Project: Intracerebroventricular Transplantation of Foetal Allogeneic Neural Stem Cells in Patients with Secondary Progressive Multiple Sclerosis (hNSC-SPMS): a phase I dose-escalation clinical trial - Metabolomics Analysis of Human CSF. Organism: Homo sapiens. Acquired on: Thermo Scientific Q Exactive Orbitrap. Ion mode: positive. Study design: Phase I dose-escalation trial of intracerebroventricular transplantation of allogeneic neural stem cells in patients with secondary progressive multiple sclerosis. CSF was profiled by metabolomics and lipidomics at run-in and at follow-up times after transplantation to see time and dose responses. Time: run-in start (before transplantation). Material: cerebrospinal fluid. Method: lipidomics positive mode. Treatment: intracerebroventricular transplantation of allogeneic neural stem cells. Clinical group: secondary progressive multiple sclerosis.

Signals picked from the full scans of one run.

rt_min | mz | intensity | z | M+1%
2.56 | 247.0040 | 1.4e5 | - | -
2.56 | 687.1844 | 1.4e5 | - | -
2.56 | 329.0069 | 1.4e5 | - | -
2.56 | 495.2697 | 1.2e5 | - | -
2.56 | 694.1377 | 8.5e4 | - | -
2.56 | 803.5425 | 8.3e4 | 1 | 48
2.56 | 344.9847 | 8.1e4 | - | -
2.56 | 262.9818 | 7.6e4 | - | -
2.56 | 259.1904 | 7.5e4 | - | -
2.56 | 454.2926 | 6.9e4 | - | -
2.56 | 840.1557 | 4.1e4 | - | -
2.56 | 399.3468 | 3.9e4 | - | -
2.56 | 206.1751 | 3.2e4 | - | -
2.56 | 416.2152 | 3.1e4 | - | -
2.60 | 508.1897 | 3.3e4 | - | -
2.60 | 852.2285 | 3.2e4 | - | -
2.62 | 688.1606 | 2.4e5 | 1 | 61
2.62 | 173.1285 | 5.7e4 | - | -
2.62 | 155.1180 | 2.4e4 | - | -
2.65 | 312.3262 | 5.2e4 | - | -
2.67 | 321.3154 | 1.2e5 | - | -
2.67 | 669.1544 | 9.3e4 | 1 | 65
2.67 | 647.1649 | 4.8e4 | - | -
2.67 | 420.3321 | 4.3e4 | - | -
2.67 | 396.3949 | 3.4e4 | - | -
2.67 | 285.2426 | 2.0e4 | - | -
2.69 | 419.3156 | 1.5e5 | 1 | 27
2.69 | 781.1891 | 1.4e5 | - | -
2.69 | 782.1886 | 1.2e5 | 1 | 60
2.69 | 368.4252 | 5.3e4 | - | -
2.69 | 614.1642 | 3.0e4 | - | -
2.69 | 305.1102 | 2.4e4 | - | -
2.69 | 146.1177 | 2.2e4 | - | -
2.69 | 181.0717 | 1.6e4 | - | -
2.71 | 632.1925 | 1.3e5 | 1 | 26
2.71 | 780.1902 | 8.8e4 | - | -
2.71 | 441.2969 | 3.0e4 | - | -
2.71 | 477.3688 | 3.0e4 | - | -
2.71 | 157.0974 | 2.1e4 | - | -
2.71 | 154.1201 | 1.8e4 | - | -
2.73 | 404.9930 | 1.9e4 | - | -
2.78 | 366.3733 | 1.2e5 | 1 | 28
2.78 | 433.3316 | 4.3e4 | - | -
2.78 | 745.1538 | 4.2e4 | 1 | 74
2.78 | 803.2067 | 3.8e4 | 1 | 78
2.78 | 598.2001 | 2.3e4 | - | -
2.78 | 128.1072 | 1.9e4 | - | -
2.78 | 208.1335 | 1.6e4 | - | -
2.80 | 716.2293 | 1.8e5 | 1 | 68
2.80 | 757.2557 | 1.2e5 | 1 | 61
2.80 | 711.4940 | 4.6e4 | - | -
2.80 | 767.1355 | 2.5e4 | - | -
2.82 | 891.2777 | 2.2e5 | 1 | 73
2.82 | 850.2511 | 1.7e5 | 1 | 81
2.82 | 953.2236 | 3.6e4 | 1 | 85
2.82 | 474.2683 | 1.7e4 | - | -
2.84 | 912.1969 | 3.7e4 | 1 | 80
2.84 | 340.3577 | 3.1e4 | - | -
2.86 | 447.3472 | 1.7e5 | 1 | 30
2.86 | 505.4003 | 4.9e4 | - | -
2.86 | 469.3290 | 3.0e4 | - | -
2.89 | 685.1856 | 4.9e4 | - | -
2.89 | 425.3629 | 2.4e4 | - | -
2.89 | 461.3623 | 2.3e4 | - | -
2.91 | 247.1666 | 2.9e4 | - | -
2.91 | 579.1057 | 2.1e4 | - | -
2.93 | 721.5071 | 2.3e5 | 1 | 52
2.93 | 751.5620 | 4.3e4 | - | -
2.93 | 707.1691 | 4.2e4 | - | -
2.93 | 764.5744 | 3.6e4 | - | -
2.93 | 708.1699 | 3.3e4 | - | -
2.93 | 227.1061 | 3.2e4 | - | -
2.93 | 158.9726 | 3.1e4 | - | -
2.93 | 655.1946 | 2.9e4 | - | -
2.93 | 563.0752 | 2.1e4 | - | -
2.95 | 202.2280 | 1.6e4 | - | -
2.97 | 223.1212 | 4.0e4 | - | -
2.97 | 852.2290 | 3.6e4 | - | -
2.97 | 853.2306 | 3.1e4 | - | -
2.97 | 166.0516 | 2.8e4 | - | -
2.97 | 551.6326 | 2.7e4 | - | -
2.97 | 893.2564 | 2.5e4 | - | -
2.97 | 246.1440 | 2.0e4 | - | -
2.99 | 261.1205 | 3.8e4 | - | -
2.99 | 394.3462 | 3.4e4 | - | -
2.99 | 260.0809 | 3.3e4 | - | -
2.99 | 206.0276 | 2.8e4 | - | -
3.02 | 179.0766 | 6.4e4 | - | -
3.02 | 322.9903 | 4.4e4 | - | -
3.02 | 183.0118 | 2.3e4 | - | -
3.02 | 258.1381 | 2.2e4 | - | -
3.04 | 263.1344 | 8.0e4 | - | -
3.04 | 319.0555 | 7.9e4 | 1 | 22
3.04 | 473.2650 | 5.3e4 | - | -
3.04 | 362.1044 | 3.3e4 | - | -
3.04 | 180.9786 | 3.0e4 | - | -
3.04 | 222.0052 | 2.5e4 | - | -
3.04 | 202.0562 | 2.1e4 | - | -
3.04 | 227.0563 | 2.0e4 | - | -
3.04 | 361.0417 | 1.9e4 | - | -
3.06 | 303.0779 | 1.2e5 | 1 | 25
3.06 | 265.1682 | 1.1e5 | - | -
3.06 | 342.0714 | 7.7e4 | - | -
3.06 | 760.5849 | 5.2e4 | - | -
3.06 | 303.1141 | 4.7e4 | - | -
3.06 | 176.9832 | 3.8e4 | - | -
3.06 | 284.0467 | 3.0e4 | - | -
3.06 | 282.0137 | 2.4e4 | - | -
3.06 | 242.1238 | 2.1e4 | - | -
3.06 | 519.3439 | 2.0e4 | - | -
3.06 | 226.1096 | 1.9e4 | - | -
3.06 | 237.0648 | 1.8e4 | - | -
3.08 | 161.0660 | 1.8e5 | - | -
3.08 | 326.0938 | 1.1e5 | 1 | 31
3.08 | 301.0449 | 7.5e4 | 1 | 22
3.08 | 142.0351 | 6.7e4 | - | -
3.08 | 367.0704 | 6.7e4 | 1 | 34
3.08 | 200.9968 | 4.4e4 | - | -
3.08 | 383.0472 | 4.4e4 | - | -
3.08 | 140.9859 | 3.9e4 | - | -
3.08 | 325.0234 | 3.5e4 | - | -
3.08 | 285.0667 | 3.4e4 | - | -
3.08 | 198.9892 | 3.2e4 | - | -
3.08 | 163.0636 | 3.1e4 | - | -
3.08 | 258.9978 | 3.0e4 | - | -
3.08 | 179.0478 | 2.1e4 | - | -
3.08 | 186.1490 | 1.8e4 | - | -
3.08 | 187.0830 | 1.6e4 | - | -
3.08 | 495.1741 | 1.5e4 | - | -
3.10 | 219.0303 | 1.2e5 | - | -
3.10 | 158.0127 | 8.7e4 | - | -
3.10 | 241.0361 | 7.0e4 | - | -
3.10 | 221.1600 | 3.0e4 | - | -
3.10 | 202.1290 | 2.9e4 | - | -
3.10 | 200.0345 | 2.7e4 | - | -
3.10 | 377.0799 | 2.5e4 | - | -
3.10 | 186.0857 | 2.2e4 | - | -
3.10 | 338.9680 | 1.9e4 | - | -
3.10 | 217.0751 | 1.9e4 | - | -
3.10 | 204.0525 | 1.7e4 | - | -
3.12 | 139.9880 | 4.0e4 | - | -
3.12 | 244.1146 | 2.9e4 | - | -
3.12 | 205.0672 | 2.7e4 | - | -
3.12 | 161.0409 | 2.7e4 | - | -
3.12 | 240.9866 | 2.5e4 | - | -
3.15 | 177.0436 | 1.9e5 | - | -
3.15 | 199.9993 | 1.7e5 | - | -
3.15 | 279.1482 | 1.6e5 | 1 | 13
3.15 | 361.1023 | 1.6e5 | - | -
3.15 | 199.0014 | 1.1e5 | - | -
3.15 | 263.1454 | 1.0e5 | - | -
3.15 | 221.0873 | 5.5e4 | - | -
3.15 | 201.0974 | 5.3e4 | - | -
3.15 | 247.1141 | 5.2e4 | - | -
3.15 | 201.0631 | 5.2e4 | - | -
3.15 | 184.0570 | 5.2e4 | - | -
3.15 | 199.0757 | 3.5e4 | - | -
3.15 | 195.0542 | 3.4e4 | - | -
3.15 | 279.1120 | 3.2e4 | - | -
3.15 | 162.0666 | 2.8e4 | - | -
3.15 | 522.5976 | 2.8e4 | - | -
3.15 | 317.0224 | 2.7e4 | - | -
3.15 | 300.0244 | 2.7e4 | - | -
3.15 | 266.1450 | 2.6e4 | - | -
3.15 | 200.0233 | 2.6e4 | - | -
3.15 | 319.0919 | 2.6e4 | - | -
3.15 | 361.0775 | 2.6e4 | - | -
3.15 | 277.0084 | 2.4e4 | - | -
3.15 | 222.0925 | 2.3e4 | - | -
3.15 | 610.1846 | 2.3e4 | - | -
3.15 | 474.2685 | 2.1e4 | - | -
3.15 | 358.0491 | 2.0e4 | - | -
3.15 | 183.0481 | 1.8e4 | - | -
3.15 | 156.0333 | 1.7e4 | - | -
3.15 | 331.1072 | 1.6e4 | - | -
3.17 | 203.0880 | 1.8e5 | - | -
3.17 | 220.0947 | 7.2e4 | - | -
3.17 | 241.1229 | 3.4e4 | - | -
3.17 | 222.1242 | 3.3e4 | - | -
3.17 | 244.0608 | 3.0e4 | - | -
3.17 | 228.0829 | 3.0e4 | - | -
3.17 | 303.0526 | 2.8e4 | - | -
3.17 | 187.0565 | 2.6e4 | - | -
3.17 | 568.5667 | 2.3e4 | - | -
3.17 | 341.0014 | 1.9e4 | - | -
3.17 | 540.1244 | 1.9e4 | - | -
3.17 | 459.2857 | 1.9e4 | - | -
3.17 | 321.0537 | 1.8e4 | - | -
3.17 | 369.0673 | 1.8e4 | - | -
3.17 | 159.0078 | 1.7e4 | - | -
3.19 | 721.5071 | 2.3e5 | 1 | 48
3.19 | 750.5587 | 1.0e5 | 1 | 50
3.19 | 680.4809 | 6.4e4 | 1 | 41
3.19 | 764.5742 | 4.7e4 | - | -
3.19 | 159.0191 | 3.9e4 | - | -
3.19 | 181.0147 | 2.2e4 | - | -
3.19 | 238.0613 | 1.6e4 | - | -
3.21 | 512.5043 | 7.8e4 | - | -
3.21 | 177.0800 | 5.8e4 | - | -
3.21 | 158.0490 | 4.9e4 | - | -
3.21 | 261.1551 | 4.7e4 | - | -
3.21 | 221.0988 | 3.7e4 | - | -
3.21 | 201.1085 | 2.3e4 | - | -
3.21 | 363.0990 | 2.0e4 | - | -
3.21 | 141.9835 | 2.0e4 | - | -
3.21 | 224.0980 | 1.9e4 | - | -
3.21 | 496.3403 | 1.6e4 | - | -
3.23 | 550.6290 | 1.3e5 | 1 | 40
3.23 | 345.0998 | 7.2e4 | 1 | 36
3.23 | 235.1220 | 6.6e4 | - | -
3.23 | 237.1376 | 5.7e4 | - | -
3.23 | 199.0393 | 4.0e4 | - | -
3.23 | 219.1270 | 2.9e4 | - | -
3.23 | 203.0341 | 2.9e4 | - | -
3.23 | 607.5664 | 2.8e4 | - | -
3.23 | 642.6034 | 2.4e4 | - | -
3.23 | 198.0803 | 2.0e4 | - | -
3.23 | 278.2457 | 1.9e4 | - | -
3.23 | 353.2670 | 1.7e4 | - | -
3.23 | 180.0454 | 1.5e4 | - | -
3.26 | 218.1066 | 8.8e4 | - | -
3.26 | 204.0903 | 6.3e4 | - | -
3.26 | 221.1347 | 1.9e4 | - | -
3.28 | 237.1011 | 6.3e4 | - | -
3.28 | 260.1536 | 5.0e4 | - | -
3.28 | 218.0325 | 4.9e4 | - | -
3.28 | 363.1568 | 4.4e4 | - | -
3.28 | 216.0910 | 4.0e4 | - | -
3.28 | 551.5034 | 3.0e4 | - | -
3.28 | 337.0579 | 1.8e4 | - | -
3.30 | 540.5356 | 9.2e4 | 1 | 34
3.30 | 205.0859 | 4.2e4 | - | -
3.30 | 200.0960 | 3.6e4 | - | -
3.30 | 279.1232 | 2.2e4 | - | -
3.30 | 344.1045 | 1.7e4 | - | -
3.32 | 203.0933 | 3.7e4 | - | -
3.32 | 348.0990 | 2.0e4 | - | -
3.32 | 457.1537 | 1.9e4 | - | -
3.34 | 217.1113 | 3.0e4 | - | -
3.34 | 279.1845 | 3.0e4 | - | -
3.34 | 321.0803 | 2.8e4 | - | -
3.36 | 218.0702 | 1.1e5 | - | -
3.36 | 579.5353 | 6.6e4 | - | -
3.36 | 614.5724 | 5.0e4 | - | -
3.36 | 219.0655 | 4.7e4 | - | -
3.36 | 160.0456 | 4.4e4 | - | -
3.36 | 475.1645 | 4.2e4 | - | -
3.36 | 239.1261 | 3.7e4 | - | -
3.36 | 601.4872 | 3.6e4 | - | -
3.36 | 236.0727 | 3.4e4 | - | -
3.36 | 203.0627 | 3.3e4 | - | -
3.36 | 265.1436 | 2.5e4 | - | -
3.39 | 175.0644 | 7.5e4 | - | -
3.39 | 568.5668 | 4.9e4 | - | -
3.39 | 221.0447 | 2.3e4 | - | -
3.41 | 656.5827 | 4.6e4 | - | -
3.43 | 607.5660 | 5.8e4 | - | -
3.43 | 642.6038 | 5.6e4 | - | -
3.43 | 648.4625 | 5.4e4 | - | -
3.43 | 738.5916 | 3.0e4 | - | -
3.43 | 496.4210 | 1.8e4 | - | -
3.43 | 217.0419 | 1.7e4 | - | -
3.45 | 647.4590 | 8.0e4 | - | -
3.45 | 263.0918 | 3.6e4 | - | -
3.45 | 1054.2977 | 3.2e4 | - | -
3.45 | 277.1689 | 2.9e4 | - | -
3.45 | 181.0718 | 1.7e4 | - | -
3.45 | 665.5692 | 1.7e4 | - | -
3.47 | 684.6137 | 3.4e4 | - | -
3.47 | 176.0232 | 2.7e4 | - | -
3.47 | 220.0278 | 2.2e4 | - | -
3.47 | 266.1199 | 2.0e4 | - | -
3.47 | 255.1033 | 1.7e4 | - | -
3.49 | 259.0968 | 1.8e4 | - | -
3.49 | 180.0453 | 1.5e4 | - | -
3.52 | 660.6143 | 1.2e5 | 1 | 50
3.52 | 493.1010 | 1.4e4 | - | -
3.56 | 441.2250 | 1.9e5 | - | -
3.56 | 284.9725 | 1.8e5 | - | -
3.56 | 423.2143 | 9.8e4 | - | -
3.56 | 448.9787 | 9.2e4 | - | -
3.56 | 530.9821 | 8.8e4 | - | -
3.56 | 727.6818 | 7.5e4 | 1 | 56
3.56 | 471.2145 | 4.1e4 | - | -
3.56 | 628.9589 | 4.0e4 | - | -
3.56 | 685.6366 | 3.3e4 | 1 | 67
3.56 | 136.9402 | 2.5e4 | - | -
3.56 | 436.3421 | 1.8e4 | - | -
3.56 | 776.9908 | 1.5e4 | - | -
3.58 | 674.6298 | 4.3e4 | 1 | 48
3.58 | 239.0758 | 3.4e4 | - | -
3.58 | 597.0110 | 2.9e4 | - | -
3.58 | 710.9618 | 2.8e4 | - | -
3.58 | 699.6503 | 2.6e4 | - | -
3.58 | 202.0676 | 2.0e4 | - | -
3.58 | 279.2321 | 1.5e4 | - | -
3.60 | 381.1673 | 1.7e5 | 1 | 25
3.60 | 768.7075 | 5.5e4 | - | -
3.60 | 657.6047 | 2.3e4 | - | -
3.60 | 340.3578 | 1.6e4 | - | -
3.62 | 769.6741 | 1.3e5 | 1 | 62
3.62 | 489.2251 | 1.1e5 | - | -
3.62 | 483.2721 | 7.1e4 | - | -
3.62 | 804.7111 | 5.9e4 | 1 | 56
3.62 | 782.7233 | 5.9e4 | 1 | 56
3.62 | 531.2724 | 2.2e4 | - | -
3.62 | 351.0016 | 2.0e4 | - | -
3.62 | 156.0422 | 1.8e4 | - | -
3.62 | 457.1367 | 1.8e4 | - | -
3.62 | 644.9323 | 1.7e4 | - | -
3.65 | 796.7387 | 9.1e4 | 1 | 54
3.65 | 202.9694 | 5.4e4 | - | -
3.65 | 442.2285 | 4.9e4 | - | -
3.65 | 413.2324 | 3.4e4 | - | -
3.65 | 316.9205 | 2.8e4 | - | -
3.65 | 453.2249 | 2.6e4 | - | -
3.65 | 441.1897 | 1.9e4 | - | -
3.65 | 809.6669 | 1.8e4 | - | -
3.67 | 300.9465 | 8.9e4 | - | -
3.67 | 464.9528 | 7.8e4 | - | -
3.67 | 546.9560 | 7.8e4 | - | -
3.67 | 515.0081 | 7.5e4 | - | -
3.67 | 433.0049 | 7.1e4 | - | -
3.67 | 810.7545 | 6.9e4 | 1 | 58
3.67 | 612.9849 | 4.5e4 | - | -
3.67 | 562.9297 | 4.3e4 | - | -
3.67 | 848.7698 | 3.9e4 | - | -
3.67 | 366.9758 | 3.7e4 | - | -
3.67 | 694.9877 | 3.5e4 | - | -
3.67 | 218.9434 | 3.3e4 | - | -
3.67 | 480.9267 | 2.8e4 | - | -
3.67 | 382.9495 | 2.8e4 | - | -
3.67 | 424.2176 | 2.6e4 | - | -
3.67 | 679.0140 | 2.3e4 | - | -
3.67 | 575.1056 | 2.0e4 | - | -
3.69 | 824.7700 | 8.3e4 | 1 | 65
3.69 | 902.8166 | 5.3e4 | - | -
3.69 | 850.7855 | 3.5e4 | - | -
3.69 | 490.2286 | 3.4e4 | - | -
3.69 | 876.8009 | 3.2e4 | - | -
3.69 | 559.4940 | 2.9e4 | - | -
3.69 | 551.5032 | 1.8e4 | - | -
3.69 | 424.3636 | 1.5e4 | - | -
3.71 | 184.1891 | 6.9e4 | - | -
3.71 | 968.7701 | 5.5e4 | 1 | 69
3.71 | 226.1802 | 4.8e4 | - | -
3.71 | 838.7855 | 3.7e4 | 1 | 47
3.71 | 547.2251 | 2.3e4 | - | -
3.71 | 493.4082 | 1.6e4 | - | -
3.71 | 528.3229 | 1.5e4 | - | -
3.71 | 411.0937 | 1.3e4 | - | -
3.73 | 378.2180 | 6.5e4 | - | -
3.73 | 852.8013 | 4.3e4 | - | -
3.73 | 200.1646 | 3.1e4 | - | -
3.73 | 302.3054 | 1.8e4 | - | -
3.73 | 300.0791 | 1.5e4 | - | -
3.73 | 131.1625 | 1.4e4 | - | -
3.76 | 274.2741 | 6.3e4 | - | -
3.76 | 702.3997 | 3.2e4 | - | -
3.76 | 880.8322 | 2.7e4 | - | -
3.76 | 432.2468 | 2.6e4 | - | -
3.76 | 449.2734 | 2.5e4 | - | -
3.76 | 157.0973 | 1.4e4 | - | -
3.76 | 614.4836 | 1.2e4 | - | -
3.78 | 972.8990 | 6.0e4 | 1 | 77
3.78 | 202.1802 | 2.2e4 | - | -
3.78 | 311.3139 | 1.8e4 | - | -
3.78 | 168.0373 | 1.4e4 | - | -
3.78 | 171.1380 | 1.2e4 | - | -
3.80 | 937.8612 | 9.3e4 | 1 | 81
3.80 | 261.1485 | 2.5e4 | - | -
3.80 | 227.0833 | 2.1e4 | - | -
3.82 | 1116.9968 | 2.4e4 | 1 | 81
3.82 | 142.1228 | 2.1e4 | - | -
3.82 | 379.2021 | 1.1e4 | - | -
3.82 | 136.7349 | 1.0e4 | - | -
3.84 | 574.3166 | 6.4e4 | - | -
3.84 | 297.2902 | 1.3e4 | - | -
3.84 | 374.2326 | 1.3e4 | - | -
3.86 | 316.3212 | 3.5e4 | - | -
3.86 | 170.1733 | 3.1e4 | - | -
3.86 | 661.3580 | 2.5e4 | - | -
3.86 | 344.3526 | 1.7e4 | - | -
3.86 | 1081.9599 | 1.3e4 | - | -
3.86 | 189.0910 | 1.2e4 | - | -
3.89 | 679.0139 | 1.3e4 | - | -
3.93 | 130.1592 | 1.3e5 | - | -
3.93 | 401.1594 | 1.4e4 | - | -
3.95 | 161.0961 | 3.1e4 | - | -
3.95 | 540.5358 | 1.2e4 | - | -
3.97 | 468.2652 | 2.4e4 | - | -
3.97 | 479.2847 | 1.3e4 | - | -
3.97 | 329.1748 | 1.3e4 | - | -
3.97 | 160.1333 | 1.3e4 | - | -
3.97 | 288.0661 | 1.1e4 | - | -
3.99 | 716.3796 | 1.3e4 | - | -
3.99 | 240.2323 | 9.7e3 | - | -
4.02 | 174.1490 | 1.6e4 | - | -
4.02 | 198.1490 | 1.3e4 | - | -
4.02 | 1285.1851 | 1.3e4 | - | -
